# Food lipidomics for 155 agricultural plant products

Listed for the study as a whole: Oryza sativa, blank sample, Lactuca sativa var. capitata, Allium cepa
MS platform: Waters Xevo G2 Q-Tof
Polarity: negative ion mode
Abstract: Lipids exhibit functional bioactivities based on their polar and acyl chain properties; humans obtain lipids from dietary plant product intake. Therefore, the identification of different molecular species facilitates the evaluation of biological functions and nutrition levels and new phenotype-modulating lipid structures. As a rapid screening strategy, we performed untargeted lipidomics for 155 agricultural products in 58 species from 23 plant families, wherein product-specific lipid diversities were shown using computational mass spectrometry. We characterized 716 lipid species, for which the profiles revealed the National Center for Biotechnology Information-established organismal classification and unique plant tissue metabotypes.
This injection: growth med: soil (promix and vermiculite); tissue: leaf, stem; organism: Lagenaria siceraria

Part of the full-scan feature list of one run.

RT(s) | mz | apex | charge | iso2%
271 | 1084.371 | 2.6e2 | - | -
272 | 999.521 | 5.6e2 | - | -
272 | 1057.586 | 5.0e2 | - | -
272 | 219.848 | 4.8e2 | - | -
272 | 1036.547 | 4.7e2 | - | -
272 | 144.884 | 3.4e2 | - | -
273 | 180.841 | 7.5e2 | - | -
273 | 806.577 | 5.6e2 | - | -
273 | 977.538 | 2.0e2 | - | -
274 | 800.548 | 7.3e2 | 1 | -
274 | 669.459 | 5.7e2 | - | -
274 | 939.560 | 3.4e2 | - | -
274 | 998.526 | 2.6e2 | - | -
275 | 771.570 | 6.3e2 | - | -
275 | 516.441 | 5.4e2 | - | -
275 | 792.543 | 3.2e2 | - | -
275 | 150.068 | 1.9e2 | - | -
276 | 690.526 | 5.6e2 | - | -
276 | 853.594 | 2.9e2 | - | -
276 | 671.467 | 2.4e2 | - | -
276 | 694.457 | 1.9e2 | - | -
276 | 772.598 | 4.5e2 | - | -
276 | 854.589 | 3.8e2 | - | -
276 | 806.557 | 2.8e2 | - | -
277 | 1007.634 | 3.4e2 | - | -
277 | 812.562 | 3.3e2 | - | -
277 | 715.527 | 2.4e2 | - | -
277 | 148.051 | 2.1e2 | - | -
278 | 109.039 | 5.1e2 | - | -
278 | 505.415 | 4.0e2 | - | -
278 | 584.527 | 3.4e2 | - | -
279 | 144.878 | 5.4e2 | - | -
279 | 1528.141 | 5.2e2 | 1 | -
279 | 883.552 | 2.9e2 | - | -
280 | 124.051 | 4.6e2 | - | -
280 | 142.884 | 3.2e2 | - | -
280 | 849.603 | 2.3e2 | - | -
281 | 823.566 | 4.1e2 | - | -
281 | 898.596 | 3.0e2 | - | -
281 | 770.575 | 6.3e2 | 1 | -
281 | 833.608 | 6.2e2 | - | -
281 | 944.572 | 4.9e2 | - | -
281 | 845.607 | 2.8e2 | - | -
281 | 749.545 | 2.6e2 | - | -
281 | 299.201 | 2.2e2 | - | -
282 | 814.559 | 7.2e2 | - | -
282 | 762.601 | 6.2e2 | - | -
282 | 934.522 | 5.0e2 | 1 | -
282 | 856.612 | 7.4e2 | - | -
282 | 671.475 | 3.8e2 | - | -
282 | 824.551 | 3.1e2 | - | -
282 | 1026.553 | 2.9e2 | - | -
283 | 868.624 | 2.6e2 | - | -
283 | 1561.209 | 4.6e2 | - | -
283 | 812.551 | 4.3e2 | - | -
283 | 670.462 | 3.1e2 | - | -
283 | 991.659 | 2.8e2 | - | -
285 | 1013.549 | 6.7e2 | - | -
285 | 966.554 | 6.4e2 | - | -
285 | 876.535 | 5.6e2 | - | -
285 | 842.601 | 4.5e2 | - | -
285 | 123.055 | 3.0e2 | - | -
285 | 1009.536 | 2.7e2 | - | -
285 | 136.051 | 2.4e2 | - | -
286 | 1002.535 | 4.4e2 | - | -
286 | 960.683 | 4.1e2 | - | -
286 | 1001.543 | 3.9e2 | - | -
286 | 993.534 | 3.6e2 | - | -
286 | 936.466 | 3.3e2 | - | -
286 | 998.523 | 2.9e2 | - | -
287 | 941.497 | 7.4e2 | - | -
287 | 965.544 | 6.3e2 | - | -
287 | 943.501 | 5.5e2 | - | -
287 | 937.445 | 3.0e2 | - | -
288 | 322.717 | 3.0e2 | - | -
289 | 669.463 | 5.9e2 | - | -
289 | 299.202 | 4.1e2 | - | -
289 | 845.570 | 2.4e2 | - | -
289 | 1012.571 | 2.1e2 | - | -
290 | 995.514 | 3.0e2 | - | -
291 | 898.688 | 5.2e2 | - | -
291 | 903.651 | 2.9e2 | - | -
291 | 977.632 | 2.3e2 | - | -
291 | 900.679 | 7.1e2 | - | -
291 | 817.562 | 4.9e2 | - | -
291 | 968.533 | 3.9e2 | - | -
291 | 1011.563 | 3.9e2 | - | -
291 | 945.632 | 3.0e2 | - | -
291 | 121.041 | 2.0e2 | - | -
292 | 670.452 | 3.5e2 | - | -
292 | 818.578 | 2.8e2 | - | -
292 | 847.586 | 6.5e2 | - | -
292 | 509.485 | 5.6e2 | 1 | -
293 | 806.602 | 3.8e2 | - | -
293 | 219.845 | 3.4e2 | - | -
293 | 197.814 | 3.3e2 | - | -
293 | 795.591 | 2.3e2 | - | -
293 | 846.600 | 4.1e2 | - | -
293 | 904.669 | 2.8e2 | - | -
293 | 823.561 | 2.4e2 | - | -
